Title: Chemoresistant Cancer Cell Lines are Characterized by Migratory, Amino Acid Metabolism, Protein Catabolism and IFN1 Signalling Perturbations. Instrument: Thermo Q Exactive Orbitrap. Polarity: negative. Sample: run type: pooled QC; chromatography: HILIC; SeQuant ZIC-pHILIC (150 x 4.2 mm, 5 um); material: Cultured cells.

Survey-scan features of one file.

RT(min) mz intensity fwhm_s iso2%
23.15 173.104 3.6e7 23 -
23.18 89.024 4.4e6 36 -
26.98 132.868 6.0e6 8 -
27.00 223.798 6.3e6 7 59
27.00 170.833 5.9e6 5 -
27.00 172.830 4.4e6 5 -
27.00 221.800 4.1e6 7 -
27.01 214.832 1.1e7 7 -
27.01 212.834 9.0e6 7 -
27.01 125.900 5.9e6 7 -
27.01 312.731 5.4e6 6 75
27.01 216.830 4.3e6 7 14
27.04 303.765 5.1e6 7 65
27.07 94.980 3.3e7 7 -
27.12 96.969 1.3e7 13 -
27.12 306.076 4.6e6 18 -
27.17 166.054 1.2e7 46 -
27.23 114.936 2.6e7 22 55
27.26 203.869 1.6e7 24 94
27.29 294.799 6.2e6 26 -
27.29 292.801 5.0e6 26 -
27.30 199.170 2.0e7 17 -
27.41 514.329 1.8e7 33 4
27.42 225.160 5.1e7 35 2
27.47 265.147 5.4e6 29 -
27.50 513.328 4.8e7 33 -
27.50 451.328 4.2e7 34 5
27.50 739.496 3.2e7 31 12
27.50 283.264 8.2e6 32 -
27.50 678.498 7.6e6 30 -
27.50 241.217 5.4e6 25 -
27.52 227.201 4.9e7 26 2
27.52 255.233 3.9e7 31 -
27.55 677.495 1.8e7 30 -
27.55 487.305 5.9e6 25 -
27.88 134.865 1.4e7 22 -
27.88 234.761 1.4e7 23 -
27.88 132.868 1.3e7 23 -
27.88 230.766 1.0e7 23 -
27.88 136.863 5.4e6 23 -
27.88 236.759 4.9e6 20 -
27.90 232.763 1.9e7 22 -
28.06 96.935 5.2e6 11 -
28.23 96.935 7.4e6 10 -
28.37 96.935 1.0e7 12 -
28.54 96.935 1.2e7 6 -
28.61 96.935 1.3e7 5 -
28.81 96.935 1.5e7 13 -
28.86 178.866 4.4e6 93 -
28.90 176.868 5.0e6 105 -
28.95 185.868 1.8e7 86 -
28.95 96.935 1.6e7 7 -
28.95 187.866 1.6e7 87 -
28.95 98.934 7.6e6 46 -
28.99 98.934 7.6e6 77 -
29.07 96.935 1.5e7 5 -
29.14 96.935 1.4e7 15 -
29.40 96.935 1.2e7 10 -
29.69 96.935 1.1e7 5 -
29.90 96.935 1.0e7 14 -
30.03 105.936 4.0e6 182 -
30.10 96.935 8.9e6 7 -
30.31 98.934 4.3e6 95 -
30.50 96.935 8.0e6 12 -
30.71 96.935 7.8e6 5 -
30.81 96.935 7.2e6 7 -
30.92 96.935 7.1e6 23 -
31.33 96.935 6.4e6 12 -
31.48 96.935 5.9e6 4 -
31.53 105.936 4.0e6 46 -
